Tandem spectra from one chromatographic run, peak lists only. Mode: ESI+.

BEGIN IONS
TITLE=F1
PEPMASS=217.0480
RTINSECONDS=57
50.0695 52
92.9686 60
127.0138 68
133.0837 56
134.9209 66
149.0932 49
162.9845 100
193.1257 43
194.8889 55
201.0390 53
END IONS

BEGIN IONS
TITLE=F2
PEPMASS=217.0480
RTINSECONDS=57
121.1040 27
132.9896 27
142.9349 27
145.1051 38
173.0077 49
178.9141 100
180.0207 37
183.9369 28
201.0535 65
203.0109 30
END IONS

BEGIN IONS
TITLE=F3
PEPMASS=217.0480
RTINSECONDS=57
88.9842 33
96.9645 100
119.0860 32
155.0262 39
155.0658 36
159.0228 33
172.0187 90
174.9842 48
179.1405 35
202.0607 43
END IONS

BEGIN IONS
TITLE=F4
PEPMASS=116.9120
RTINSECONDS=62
115.0516 100
END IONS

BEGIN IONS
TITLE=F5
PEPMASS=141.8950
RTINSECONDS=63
60.9892 37
61.9906 3
78.9941 6
101.9671 3
102.0131 100
102.0607 3
103.0188 13
103.9547 4
120.0240 32
END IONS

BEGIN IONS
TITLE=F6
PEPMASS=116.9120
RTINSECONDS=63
91.0526 53
102.0122 48
115.0520 100
END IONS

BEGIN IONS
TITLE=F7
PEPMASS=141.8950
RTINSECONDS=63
60.9851 6
65.9362 5
101.9311 3
102.0134 100
103.9588 4
104.0079 3
120.0213 10
121.0264 3
126.1064 5
129.0757 12
END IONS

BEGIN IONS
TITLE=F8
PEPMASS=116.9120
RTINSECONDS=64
90.0424 66
91.0505 100
92.0309 77
102.0075 50
115.0511 49
END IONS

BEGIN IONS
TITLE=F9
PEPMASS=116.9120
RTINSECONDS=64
59.0722 38
90.0340 14
102.0170 100
END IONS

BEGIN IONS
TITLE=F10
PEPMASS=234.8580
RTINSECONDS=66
150.9626 36
152.9059 16
160.9956 17
166.9577 20
175.9180 41
192.9418 11
193.9285 17
194.9550 100
195.9318 23
197.0287 13
END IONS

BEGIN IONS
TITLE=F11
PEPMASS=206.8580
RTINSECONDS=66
125.9862 18
138.9632 31
146.9646 19
149.1073 14
163.0155 24
164.9775 18
166.9598 100
166.9774 18
167.0612 18
184.9691 20
END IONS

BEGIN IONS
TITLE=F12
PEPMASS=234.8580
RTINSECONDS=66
150.9705 23
166.9644 52
172.0578 19
176.9477 22
192.9765 23
193.9310 25
194.9563 100
195.9549 28
196.9535 30
199.0287 23
END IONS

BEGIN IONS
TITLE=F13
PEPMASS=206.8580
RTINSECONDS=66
112.0413 18
113.9394 16
116.9611 18
125.9744 17
138.9664 34
156.9763 19
165.0135 29
166.9576 100
173.1002 21
184.9697 19
END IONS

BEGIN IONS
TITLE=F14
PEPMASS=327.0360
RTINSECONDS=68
98.9769 27
98.9849 70
135.0835 14
153.0693 14
170.8652 12
172.8648 68
201.8822 13
202.8716 32
246.8610 100
271.1547 44
END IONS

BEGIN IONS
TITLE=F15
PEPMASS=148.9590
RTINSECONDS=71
75.1091 13
78.9998 23
88.9810 39
95.9380 7
102.0163 11
103.0522 9
105.0365 12
121.0349 23
130.0088 100
131.0163 9
END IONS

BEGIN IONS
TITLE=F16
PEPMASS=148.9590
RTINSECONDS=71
78.9972 14
86.0209 19
88.9837 42
89.0504 6
102.0147 12
105.0355 11
121.0288 17
121.1061 6
123.0409 5
130.0080 100
END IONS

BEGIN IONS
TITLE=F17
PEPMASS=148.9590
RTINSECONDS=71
65.0399 7
78.9970 21
86.0201 16
86.0918 5
88.9824 28
102.0163 6
108.0576 5
119.0342 8
122.0300 5
130.0065 100
END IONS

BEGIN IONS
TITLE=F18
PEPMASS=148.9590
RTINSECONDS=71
78.9971 35
86.0222 15
88.9833 25
89.0700 13
102.0137 9
105.0374 12
106.0394 8
121.0284 23
122.0343 7
130.0080 100
END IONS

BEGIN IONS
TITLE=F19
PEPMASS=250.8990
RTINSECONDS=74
141.1099 29
148.9084 40
160.9596 100
193.0067 51
193.9011 32
193.9123 65
204.9514 57
205.0136 40
232.0777 32
237.0747 62
END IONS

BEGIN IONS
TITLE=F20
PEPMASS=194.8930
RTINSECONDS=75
72.9871 16
106.9912 28
116.9766 100
119.9885 8
120.9533 7
124.9669 6
138.0657 11
146.8820 6
158.0015 55
168.1147 7
END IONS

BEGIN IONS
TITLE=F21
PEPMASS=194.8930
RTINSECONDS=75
72.9860 7
78.9958 14
94.9660 7
106.9916 38
113.9657 13
116.9763 100
125.0046 10
135.0067 7
158.0024 48
182.1154 13
END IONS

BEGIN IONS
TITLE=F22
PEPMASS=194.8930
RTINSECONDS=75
72.9850 11
78.9991 9
88.9795 4
106.9921 40
113.9657 10
116.9771 100
123.0442 5
158.0041 40
175.0159 4
179.1063 7
END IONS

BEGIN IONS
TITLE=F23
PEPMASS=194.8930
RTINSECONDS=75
72.9899 9
88.9843 12
106.9942 71
113.9601 17
116.9771 100
132.9600 8
149.0303 12
149.9807 10
155.0253 20
158.0029 73
END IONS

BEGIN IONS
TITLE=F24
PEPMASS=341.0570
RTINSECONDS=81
53.0019 69
179.8970 65
207.0775 56
212.1817 62
241.9651 97
251.7266 80
255.9069 56
282.8154 76
301.0671 56
325.0887 100
END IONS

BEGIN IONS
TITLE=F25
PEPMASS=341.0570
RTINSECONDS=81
141.8990 53
164.9893 60
172.8129 92
188.9051 49
251.9173 53
259.8578 72
285.1715 92
325.2179 100
326.1824 77
326.9661 59
END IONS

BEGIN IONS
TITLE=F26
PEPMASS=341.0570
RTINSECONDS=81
91.0562 65
111.0794 62
142.0052 57
152.0608 52
198.8724 64
211.0621 100
254.0921 100
254.9232 68
257.0588 57
283.1504 59
END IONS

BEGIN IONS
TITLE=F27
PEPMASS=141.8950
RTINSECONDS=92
60.9861 13
82.0155 6
86.0254 8
100.9597 9
102.0135 100
102.9534 6
103.9584 8
108.9319 6
120.0252 16
128.0627 5
END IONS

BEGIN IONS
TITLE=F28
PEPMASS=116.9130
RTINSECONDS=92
60.9830 26
102.0174 100
115.0620 26
END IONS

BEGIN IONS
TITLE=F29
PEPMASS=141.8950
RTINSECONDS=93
60.9874 20
78.9947 4
80.0570 4
100.9568 15
102.0142 100
102.1056 8
102.9519 4
103.0136 9
105.0699 18
120.0237 11
END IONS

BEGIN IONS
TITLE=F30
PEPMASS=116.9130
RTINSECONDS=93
61.0100 14
77.0379 21
93.9234 11
102.0134 100
END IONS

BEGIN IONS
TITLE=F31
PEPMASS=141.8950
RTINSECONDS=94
60.9898 21
82.9390 11
98.9840 6
100.0398 4
100.9568 10
102.0135 100
103.0565 4
103.9517 3
123.9733 4
130.0686 5
END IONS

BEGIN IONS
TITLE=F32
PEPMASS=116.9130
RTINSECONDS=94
59.0772 86
65.0376 86
102.0087 100
102.0177 58
END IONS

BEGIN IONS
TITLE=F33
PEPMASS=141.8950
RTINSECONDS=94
60.9851 15
98.9557 4
99.9643 3
102.0142 100
118.9725 4
120.0236 6
126.0335 4
127.0606 3
END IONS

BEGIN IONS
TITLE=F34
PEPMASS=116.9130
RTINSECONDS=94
60.9865 51
102.0140 100
115.0604 24
END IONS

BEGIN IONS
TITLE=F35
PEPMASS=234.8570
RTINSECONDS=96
146.9732 38
150.9653 50
172.9777 23
175.9135 21
176.9574 38
189.0235 41
193.9266 46
194.9546 100
196.9563 20
197.0802 24
END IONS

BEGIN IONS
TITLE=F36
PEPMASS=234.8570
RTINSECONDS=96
124.9674 21
138.9624 21
150.9632 15
166.9586 10
184.9715 22
187.0680 10
193.9232 13
194.9558 100
195.9045 11
199.0533 13
END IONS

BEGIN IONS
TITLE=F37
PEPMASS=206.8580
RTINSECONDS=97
77.9617 25
116.9586 14
124.0030 15
138.9631 45
145.1352 23
163.1103 19
166.9562 100
169.0486 20
170.0473 16
188.0078 15
END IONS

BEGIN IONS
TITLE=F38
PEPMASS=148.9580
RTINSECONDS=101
75.0199 13
78.9994 23
86.0175 35
88.9818 73
102.0115 13
107.0538 11
121.0287 19
124.1185 18
130.0071 100
131.0057 13
END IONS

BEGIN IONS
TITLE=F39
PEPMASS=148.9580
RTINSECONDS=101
60.9883 18
78.9959 32
86.0169 18
88.9819 61
102.0119 10
105.0315 21
121.0308 9
130.0052 100
130.0174 15
133.0995 10
END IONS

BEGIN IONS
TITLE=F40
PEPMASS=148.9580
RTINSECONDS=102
78.9965 38
86.0224 28
88.9803 20
93.0352 8
102.0167 18
103.0547 5
121.0279 24
130.0071 100
131.0119 20
147.0797 5
END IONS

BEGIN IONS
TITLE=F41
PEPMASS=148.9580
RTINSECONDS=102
78.9961 40
86.0175 15
88.9759 12
88.9826 33
105.0346 26
110.0096 6
121.0271 13
122.0326 7
130.0094 100
133.0044 5
END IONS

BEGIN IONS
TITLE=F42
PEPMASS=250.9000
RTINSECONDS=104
126.9819 48
148.9783 39
149.9147 100
179.0867 89
192.9789 35
204.9499 89
206.0675 33
210.9829 35
211.0503 38
231.0744 43
END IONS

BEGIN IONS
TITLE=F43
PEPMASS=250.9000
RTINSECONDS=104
147.0335 40
148.0730 24
187.0523 30
190.9412 24
192.9774 32
194.9722 30
204.9481 100
209.9857 27
222.9636 32
234.1946 24
END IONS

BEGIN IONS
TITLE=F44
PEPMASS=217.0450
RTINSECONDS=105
55.0562 55
102.9599 48
115.9426 89
123.9267 58
175.0486 52
176.9006 62
180.0185 53
183.0249 75
183.9345 61
201.0432 100
END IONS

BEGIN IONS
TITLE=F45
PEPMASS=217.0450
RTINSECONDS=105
93.0758 55
130.0112 24
134.9250 100
141.0116 43
149.1351 24
157.1000 28
159.0200 35
176.0760 22
183.9345 25
201.0438 47
END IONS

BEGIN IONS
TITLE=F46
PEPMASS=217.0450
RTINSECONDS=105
116.9736 47
142.9061 78
147.9724 37
160.9100 49
175.0510 51
178.9529 61
183.9349 51
199.0233 100
201.0473 66
204.0782 39
END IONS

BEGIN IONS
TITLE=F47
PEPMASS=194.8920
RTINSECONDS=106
72.9887 10
87.8844 10
106.9912 30
111.9749 8
116.9759 100
154.1795 12
157.9999 16
158.0100 12
176.9550 10
181.0620 9
END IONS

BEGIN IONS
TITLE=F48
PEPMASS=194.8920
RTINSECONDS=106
72.9381 9
72.9875 9
106.9915 34
113.9382 8
113.9649 14
116.9764 100
156.9826 16
158.0038 66
174.9894 9
179.1126 8
END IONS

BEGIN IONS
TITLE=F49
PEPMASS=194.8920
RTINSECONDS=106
72.9897 24
78.9972 10
106.9925 35
113.0167 10
116.9765 100
119.0846 15
131.0828 15
138.9643 16
151.9948 11
158.0027 50
END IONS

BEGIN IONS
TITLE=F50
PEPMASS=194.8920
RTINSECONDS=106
72.9380 7
72.9862 6
78.9963 6
106.9912 45
108.9750 11
109.9638 6
112.9893 5
116.9772 100
157.0083 7
158.0058 54
END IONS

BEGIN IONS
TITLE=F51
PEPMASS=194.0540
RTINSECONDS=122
57.9770 62
72.9402 87
107.9299 66
113.9617 69
120.9495 62
124.0705 74
135.0453 100
150.9637 63
161.1238 64
176.1738 59
END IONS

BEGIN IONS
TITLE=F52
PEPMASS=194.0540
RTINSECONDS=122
113.9631 100
113.9762 29
114.9493 23
114.9638 45
135.0495 91
136.0420 27
136.9890 30
137.1015 24
138.9663 50
155.0255 42
END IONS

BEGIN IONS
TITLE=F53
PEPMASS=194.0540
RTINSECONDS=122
58.0647 58
110.9516 73
111.9835 98
113.9670 58
115.9460 65
132.9571 58
135.0468 92
152.9637 100
155.0341 73
175.0554 98
END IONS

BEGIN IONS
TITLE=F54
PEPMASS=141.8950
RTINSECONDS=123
60.9868 5
99.9547 4
100.9581 15
102.0144 100
120.0248 8
124.0700 4
END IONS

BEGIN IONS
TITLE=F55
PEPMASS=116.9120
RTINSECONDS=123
91.0568 36
115.0523 100
END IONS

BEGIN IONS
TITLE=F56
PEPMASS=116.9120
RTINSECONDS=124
59.0710 95
90.0379 52
115.0527 100
END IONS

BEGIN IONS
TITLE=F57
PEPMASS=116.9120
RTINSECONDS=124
117.0648 100
END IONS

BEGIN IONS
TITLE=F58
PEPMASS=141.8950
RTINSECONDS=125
60.9889 11
100.9916 7
102.0102 65
102.0172 100
102.0316 17
102.0482 15
103.0189 7
103.9577 14
117.0693 6
120.0206 5
END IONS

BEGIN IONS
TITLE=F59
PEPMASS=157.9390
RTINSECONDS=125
88.9835 100
102.0149 36
106.9974 76
116.9715 75
116.9828 25
120.0295 52
141.0567 45
142.0619 57
144.0934 67
145.0948 79
END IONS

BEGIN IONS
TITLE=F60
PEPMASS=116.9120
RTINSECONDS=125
59.0761 23
90.0341 15
102.0011 20
102.0156 100
END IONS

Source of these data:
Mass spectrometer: Xevo TQ MS
Run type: blank
Data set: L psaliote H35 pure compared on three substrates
